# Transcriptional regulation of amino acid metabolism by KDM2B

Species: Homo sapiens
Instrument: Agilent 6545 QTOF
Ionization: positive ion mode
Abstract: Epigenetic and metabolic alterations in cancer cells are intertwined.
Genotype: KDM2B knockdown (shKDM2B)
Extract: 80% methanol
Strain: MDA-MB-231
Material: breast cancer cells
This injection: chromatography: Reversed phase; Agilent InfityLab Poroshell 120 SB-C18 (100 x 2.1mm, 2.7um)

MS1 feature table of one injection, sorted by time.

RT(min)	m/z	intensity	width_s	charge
0.27	148.9763	2.0e5	13	-
0.31	136.9528	3.7e5	16	-
0.35	114.0914	2.2e5	7	-
0.55	136.9892	4.0e5	8	-
0.58	114.0914	2.2e5	4	-
0.63	114.0550	2.3e5	9	-
0.64	136.9527	3.6e5	7	-
0.69	136.9892	4.0e5	10	-
0.87	136.9527	3.4e5	10	-
0.88	149.0117	2.2e5	34	-
0.94	125.0387	4.1e5	3	-
0.94	111.0233	3.1e5	4	-
0.94	360.1681	2.8e5	8	2
0.94	614.2986	1.9e5	5	-
0.95	245.0811	2.4e5	3	-
0.95	246.0896	2.1e5	3	-
0.96	183.1412	6.4e5	9	-
0.96	205.4373	4.2e5	7	-
0.97	200.7656	1.4e6	8	3
0.97	230.1172	5.2e5	5	-
0.97	287.1744	3.7e5	6	-
0.97	136.6017	2.6e5	7	-
0.99	214.1392	1.5e6	4	-
0.99	343.1435	9.5e5	6	2
0.99	325.6265	7.8e5	5	2
0.99	301.6471	6.5e5	8	-
0.99	271.1971	6.4e5	5	-
0.99	174.6377	4.0e5	8	-
0.99	216.1370	2.2e5	5	-
0.99	302.6236	1.5e5	5	-
1.00	328.1194	5.4e5	4	1
1.00	94.1038	4.5e5	8	-
1.00	344.9456	4.4e5	4	-
1.00	344.0964	3.5e5	5	1
1.00	346.9075	3.5e5	4	-
1.00	362.9557	3.1e5	3	-
1.00	288.9549	2.8e5	3	-
1.00	85.5907	2.8e5	10	-
1.00	304.9684	2.5e5	3	-
1.00	156.0139	2.3e5	3	-
1.00	93.0219	1.9e5	3	-
1.00	414.9536	1.5e5	3	-
1.00	301.9742	1.5e5	3	-
1.01	166.9860	1.3e6	5	-
1.01	143.9965	9.2e5	6	-
1.01	214.9880	7.7e5	4	1
1.01	286.9576	6.2e5	4	-
1.01	200.9724	5.6e5	4	-
1.01	330.9305	5.4e5	4	1
1.01	144.9476	5.3e5	5	-
1.01	348.9402	3.9e5	4	1
1.01	442.8772	3.5e5	3	-
1.01	300.9733	3.3e5	3	-
1.01	360.9229	3.3e5	4	-
1.01	217.9501	3.0e5	4	-
1.01	263.9407	3.0e5	5	-
1.01	398.9054	2.9e5	2	-
1.01	198.9390	2.8e5	4	-
1.01	416.9148	2.2e5	3	-
1.01	287.9581	2.2e5	4	-
1.01	599.1650	2.1e5	4	-
1.01	328.8971	2.1e5	3	-
1.01	272.6260	1.9e5	8	-
1.01	385.1775	1.8e5	3	-
1.01	258.9274	1.7e5	4	-
1.01	302.9354	1.7e5	3	-
1.01	426.9002	1.7e5	3	-
1.01	376.9725	1.6e5	3	-
1.01	92.0251	1.5e5	4	-
1.01	303.1092	1.5e5	3	-
1.01	226.6333	1.5e5	3	-
1.01	201.9732	1.5e5	4	-
1.02	125.9862	1.2e6	5	-
1.02	172.9786	1.2e6	5	-
1.02	88.9905	1.2e6	5	-
1.02	181.0016	1.1e6	5	-
1.02	110.0087	1.1e6	5	-
1.02	161.0291	1.0e6	5	-
1.02	140.9521	9.1e5	5	-
1.02	132.0767	9.1e5	5	-
1.02	102.6170	8.4e5	8	-
1.02	146.0294	6.9e5	4	-
1.02	174.9753	6.7e5	4	-
1.02	114.9876	6.7e5	5	-
1.02	158.0120	6.0e5	5	-
1.02	160.0452	5.5e5	3	-
1.02	262.9917	4.7e5	5	-
1.02	176.9740	4.5e5	5	-
1.02	109.0347	2.7e5	5	-
1.02	109.5968	2.6e5	7	-
1.02	171.9911	2.5e5	5	-
1.02	264.9539	2.3e5	4	-
1.02	254.9317	1.7e5	4	-
1.02	254.0835	1.7e5	5	-
1.02	277.9564	1.6e5	5	-
1.02	153.9481	1.5e5	3	-
1.03	195.0173	3.8e5	5	-
1.03	298.9532	3.3e5	3	-
1.03	311.1408	1.6e5	3	-
1.03	112.0063	1.6e5	5	-
1.04	318.9366	1.3e6	3	1
1.04	334.9143	1.1e6	3	-
1.04	266.9266	9.3e5	3	-
1.04	268.9596	8.8e5	3	-
1.04	402.9006	8.6e5	3	-
1.04	282.1265	4.3e5	3	-
1.04	388.9219	3.1e5	3	-
1.04	456.9086	2.3e5	3	-
1.05	154.9798	1.5e6	5	-
1.05	168.9953	1.4e6	4	-
1.05	170.9572	1.1e6	5	-
1.05	205.9565	1.0e6	3	-
1.05	386.9239	9.8e5	3	-
1.05	522.8980	7.6e5	3	-
1.05	454.9112	7.2e5	3	-
1.05	538.8769	6.6e5	3	-
1.05	184.9726	5.8e5	3	-
1.05	606.8646	5.2e5	3	-
1.07	696.8458	1.5e6	3	1
1.07	206.9536	1.1e6	4	-
1.07	658.8719	1.0e6	3	-
1.07	470.8885	7.2e5	3	-
1.07	794.8481	5.7e5	3	-
1.07	225.2045	5.4e5	6	-
1.07	674.8509	5.1e5	3	-
1.07	810.8242	3.4e5	3	-
1.07	586.8739	2.9e5	3	-
1.08	725.8590	1.6e6	2	1
1.08	623.8783	1.5e6	2	-
1.08	631.8648	1.5e6	2	-
1.08	884.8291	1.2e6	2	1
1.08	764.8327	9.9e5	3	-
1.08	827.8380	9.8e5	2	-
1.08	191.0763	9.3e5	5	-
1.08	555.8914	9.3e5	3	-
1.08	832.8207	8.4e5	2	-
1.08	952.8178	7.2e5	2	-
1.08	862.8355	6.1e5	2	-
1.08	327.0508	5.9e5	3	-
1.08	903.8142	5.1e5	3	-
1.08	963.8133	3.9e5	3	-
1.08	259.0637	3.8e5	3	-
1.08	304.8943	3.3e5	3	-
1.08	395.0384	2.7e5	3	-
1.09	650.8489	1.5e6	3	-
1.09	718.8345	1.2e6	3	-
1.09	786.8216	1.1e6	3	-
1.09	690.8302	9.1e5	3	-
1.10	256.9277	1.2e6	3	-
1.10	263.1454	1.1e6	4	-
1.10	441.2965	7.6e5	5	1
1.10	115.0366	4.6e5	5	-
1.10	236.0708	3.3e5	5	-
1.11	124.9374	1.3e6	3	-
1.11	144.9523	5.8e5	3	-
1.11	111.0893	4.7e5	4	-
1.11	293.1507	3.9e5	6	-
1.12	302.8284	1.5e6	2	-
1.12	304.8259	8.7e5	2	-
1.12	166.9340	7.6e5	3	-
1.12	182.9017	4.5e5	3	-
1.12	347.9947	2.5e5	2	-
1.13	298.8174	1.2e6	3	-
1.13	202.9034	1.0e6	3	-
1.13	714.5788	4.2e5	2	-
1.18	562.5862	8.1e5	4	-
1.18	576.6302	7.7e5	5	-
1.18	706.5244	5.0e5	5	-
1.18	648.5664	4.6e5	5	-
1.18	764.4837	3.6e5	3	-
1.18	627.5672	3.5e5	4	-
1.18	864.4204	2.7e5	4	-
1.18	704.5279	2.6e5	5	-
1.18	629.5628	2.1e5	4	-
1.18	816.4728	1.8e5	3	-
1.18	749.5075	1.5e5	3	-
1.19	560.6359	1.5e6	3	-
1.19	614.6018	1.5e6	3	-
1.19	506.6252	1.4e6	5	-
1.19	406.7922	1.2e6	3	-
1.19	472.6937	1.2e6	6	-
1.19	554.6450	1.2e6	4	-
1.19	156.8772	1.2e6	5	-
1.19	234.8932	1.2e6	3	-
1.19	618.5962	1.1e6	3	-
1.19	790.4712	1.1e6	3	-
1.19	354.7786	1.0e6	6	-
1.19	674.5572	1.0e6	3	-
1.19	564.5846	1.0e6	4	-
1.19	676.5519	9.4e5	3	-
1.19	792.4685	9.0e5	3	-
1.19	734.5106	8.7e5	4	-
1.19	672.5592	8.3e5	3	-
1.19	622.5432	7.2e5	5	-
1.19	114.8927	7.2e5	5	-
1.19	106.9507	6.3e5	3	-
1.19	732.5143	6.3e5	3	-
1.19	416.7312	6.2e5	4	-
1.19	588.6095	6.0e5	5	-
1.19	288.7676	5.0e5	4	-
1.19	736.5089	4.8e5	3	-
1.19	404.6850	4.1e5	3	-
1.19	358.7731	4.1e5	3	-
1.19	528.6546	4.1e5	5	-
1.19	730.5179	4.0e5	3	-
1.19	680.5002	3.6e5	3	-
1.19	352.8081	3.4e5	4	-
1.19	638.6285	3.4e5	5	-
1.19	286.7706	3.1e5	3	-
1.19	728.5192	2.3e5	4	-
1.20	225.0338	1.3e6	3	-
1.20	271.0391	1.3e6	3	-
1.20	632.5938	1.3e6	5	-
1.20	464.7510	1.3e6	3	-
1.20	512.6812	1.2e6	7	-
1.20	186.9113	1.2e6	3	-
1.20	630.5944	1.2e6	5	-
1.20	414.7351	1.1e6	4	-
1.20	356.7756	1.1e6	5	-
1.20	338.0498	1.1e6	4	-
1.20	690.5529	1.1e6	5	-
1.20	197.1005	9.9e5	3	-
1.20	245.2329	9.8e5	3	-
1.20	530.6518	9.4e5	4	-
1.20	328.9973	9.4e5	3	-
1.20	474.6908	8.6e5	4	-
1.20	412.7375	8.3e5	4	-
1.20	296.0653	8.2e5	5	-
1.20	532.6486	7.8e5	4	-
1.20	470.6964	7.7e5	5	-
1.20	316.9854	6.7e5	3	-
1.20	642.6222	6.5e5	3	-
1.20	612.6043	6.0e5	5	-
1.20	590.6060	6.0e5	5	-
1.20	692.5499	6.0e5	5	-
1.20	592.6033	4.4e5	3	-
1.20	670.5633	4.3e5	5	-
1.20	100.9171	4.0e5	5	-
1.20	698.5868	3.8e5	3	-
1.20	519.8268	3.7e5	2	-
1.20	750.5071	3.5e5	5	-
1.20	708.5214	3.1e5	4	-
1.20	346.7264	2.9e5	4	-
1.20	650.5632	2.9e5	4	-
1.20	200.0402	2.3e5	4	-
1.21	486.6562	1.6e6	4	-
1.21	364.9155	1.5e6	3	-
1.21	366.9128	1.5e6	3	-
1.21	329.9226	1.4e6	3	-
1.21	504.6275	1.4e6	4	-
1.21	308.9536	1.3e6	3	-
1.21	784.4362	1.3e6	4	-
1.21	250.9955	1.2e6	3	-
1.21	664.5250	1.1e6	4	-
1.21	666.5241	1.0e6	4	-
1.21	424.8704	9.5e5	3	-
1.21	381.9266	9.2e5	4	-
1.21	447.8372	9.2e5	3	-
1.21	786.4345	9.1e5	3	-
1.21	460.7126	8.8e5	4	-
1.21	331.9197	8.8e5	3	-
1.21	544.6165	8.8e5	3	-
1.21	798.4143	8.8e5	3	-
1.21	778.4484	8.3e5	3	-
1.21	482.8298	8.2e5	3	-
1.21	403.9088	8.1e5	3	-
1.21	401.9126	7.9e5	3	-
1.21	124.0368	7.7e5	3	-
1.21	422.8737	7.7e5	2	-
1.21	387.8815	7.5e5	3	-
1.21	844.4403	7.4e5	2	-
1.21	688.5556	7.4e5	5	-
1.21	800.4118	7.2e5	4	-
1.21	128.0316	6.9e5	2	-
1.21	842.4436	6.8e5	2	-
1.21	389.8782	6.8e5	3	-
1.21	287.9918	6.7e5	3	-
1.21	796.4170	6.6e5	4	-
1.21	445.8393	6.5e5	2	-
1.21	505.7957	6.4e5	3	-
1.21	155.0423	6.3e5	3	-
1.21	150.0135	6.3e5	3	-
1.21	570.6382	6.3e5	6	-
1.21	178.0583	6.1e5	3	-
1.21	339.9013	5.1e5	3	-
1.21	337.9045	5.0e5	3	-
1.21	281.9429	4.7e5	3	-
1.21	307.6524	4.4e5	4	-
1.21	497.8453	4.1e5	3	-
1.21	860.4139	4.1e5	3	-
1.21	848.4335	3.9e5	3	-
1.21	340.0466	3.7e5	3	-
1.21	748.5111	3.6e5	5	-
1.21	517.8290	3.5e5	3	-
1.21	486.8705	3.5e5	3	-
1.21	345.8576	2.9e5	3	-
1.21	958.3135	2.1e5	3	-
1.22	134.0444	1.4e6	3	-
1.22	368.9566	1.3e6	3	-
1.22	391.9223	1.2e6	4	-
1.22	492.8443	1.2e6	3	-
1.22	273.9605	1.0e6	3	-
1.22	251.9792	9.4e5	4	-
1.22	436.8833	9.0e5	3	-
1.22	399.1436	8.4e5	3	-
1.22	344.8436	7.5e5	3	-
1.22	556.8407	7.2e5	3	-
1.22	434.8859	6.3e5	3	-
1.22	347.9945	5.9e5	4	-
1.22	449.8815	5.8e5	3	-
1.22	334.9429	5.4e5	3	-
1.22	223.9843	5.1e5	2	-
1.22	509.8375	4.9e5	3	-
1.22	350.2278	4.6e5	3	-
1.22	276.9843	4.5e5	5	-
1.22	428.9124	4.3e5	4	-
1.22	392.9013	4.3e5	4	-
1.22	399.9045	3.6e5	3	-
1.22	394.8987	3.5e5	3	-
1.22	370.9537	3.4e5	4	-
1.22	177.0242	2.5e5	3	-
1.23	438.9277	1.3e6	6	-
1.23	440.9250	9.1e5	5	1
1.23	349.1209	7.0e5	3	-
1.23	341.9461	4.9e5	4	-
1.23	252.1071	4.4e5	3	-
1.23	451.8776	4.4e5	3	-
1.23	371.1029	4.2e5	3	-
1.23	460.9096	3.9e5	5	-
1.23	393.9198	3.9e5	3	-
1.23	351.1413	3.6e5	3	-
1.23	580.7200	3.1e5	2	-
1.23	361.0584	2.8e5	3	-
1.23	501.0298	2.1e5	5	-
1.24	284.8882	1.5e6	7	-
1.24	382.9657	1.3e6	5	1
1.24	283.9873	1.2e6	4	-
1.24	453.9232	1.1e6	5	-
1.24	86.0604	1.1e6	4	-
1.24	404.8463	1.1e6	7	-
1.24	372.0864	1.0e6	5	-
1.24	100.9885	1.0e6	3	-
1.24	408.9748	8.6e5	3	-
1.24	108.0115	7.4e5	5	-
1.24	498.7816	7.2e5	6	-
1.24	430.9572	6.6e5	3	-
1.24	207.9975	6.5e5	5	-
1.24	573.8815	6.3e5	3	-
1.24	386.9924	6.2e5	3	-
1.24	254.1487	6.1e5	3	-
1.24	445.9716	6.1e5	3	-
1.24	511.8817	5.8e5	4	-
1.24	139.0859	4.8e5	5	-
1.24	558.8867	4.6e5	5	-
1.24	400.0500	4.2e5	5	-
1.24	620.8864	3.9e5	3	-
1.24	322.1096	3.8e5	3	-
1.24	423.9898	3.7e5	3	-
1.24	550.9149	3.7e5	3	-
1.24	94.0654	3.6e5	3	-
1.24	514.0274	3.6e5	2	-
1.24	300.8618	3.5e5	6	-
1.24	499.0323	3.4e5	4	-
1.24	349.9375	3.2e5	4	-
1.24	109.0285	3.2e5	6	-
1.24	565.9306	3.1e5	3	-
1.24	414.4192	3.0e5	28	-
1.24	378.0679	3.0e5	3	-
1.24	216.0624	3.0e5	4	-
1.24	297.9665	3.0e5	3	-
1.24	238.0445	2.8e5	5	-
1.24	469.8965	2.7e5	3	-
1.24	292.0448	2.6e5	3	-
1.24	616.8441	2.6e5	6	-
1.24	359.9818	2.4e5	3	-
1.24	502.9248	2.3e5	3	-
1.24	631.8399	2.1e5	4	-
1.24	698.7794	2.0e5	5	-
1.24	571.9856	2.0e5	5	-
1.24	201.1227	1.5e5	3	-
1.26	431.9412	1.3e6	4	-
1.26	331.1102	1.2e6	7	-
1.26	301.0290	1.1e6	5	-
1.26	87.0444	1.1e6	4	-
1.26	502.8236	9.9e5	5	-
1.26	551.9004	8.1e5	4	-
1.26	97.0287	8.0e5	5	-
1.26	540.9459	6.7e5	3	-
1.26	500.9281	6.5e5	5	-
1.26	350.1052	6.5e5	4	-
1.26	166.0528	5.4e5	6	-
1.26	316.1108	5.0e5	3	-
1.26	622.7823	4.7e5	5	-
1.26	529.9174	4.6e5	3	-
1.26	327.9556	4.6e5	5	-
1.26	279.0467	4.5e5	4	-
1.26	682.8851	2.7e5	3	-
1.26	742.7384	2.6e5	3	-
1.26	168.0319	2.6e5	5	-
1.26	305.9742	2.6e5	3	-
